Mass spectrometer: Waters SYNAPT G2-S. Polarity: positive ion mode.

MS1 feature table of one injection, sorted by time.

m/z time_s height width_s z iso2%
910.165 8 5.7e2 2 - -
613.119 9 5.1e2 2 - -
550.583 9 4.9e2 2 - -
1132.207 11 7.1e2 9 - -
984.193 11 4.2e2 5 - -
332.275 12 4.2e2 7 - -
909.159 12 4.9e2 10 - -
614.122 12 4.7e2 12 - -
984.172 16 6.8e2 8 - -
983.195 16 5.8e2 8 - -
613.129 19 6.7e2 8 1 -
488.462 20 4.7e2 14 - -
256.942 21 5.1e2 2 - -
111.082 21 4.5e2 1 - -
538.112 22 8.4e2 13 - -
215.237 25 6.2e2 9 - -
1132.202 25 5.6e2 9 - -
516.190 25 4.8e2 1 - -
1131.217 26 5.7e2 7 - -
873.184 29 6.2e2 6 - -
948.193 29 5.5e2 9 1 -
763.144 30 4.7e2 10 - -
429.048 30 6.9e2 18 - -
1057.179 31 5.3e2 2 - -
910.167 31 6.6e2 2 1 -
551.579 31 6.2e2 3 - -
542.512 31 4.7e2 7 - -
128.107 31 4.6e2 2 - -
613.127 32 8.0e2 7 - -
269.074 32 7.7e2 11 - -
836.148 32 4.7e2 5 - -
306.281 32 4.3e2 1 - -
154.072 32 7.7e2 5 - -
614.120 32 5.9e2 1 - -
157.998 32 5.0e2 4 - -
340.985 33 6.5e2 3 - -
570.547 35 4.2e2 4 - -
356.038 35 4.5e2 3 - -
983.174 35 7.0e2 7 - -
516.194 35 4.9e2 12 - -
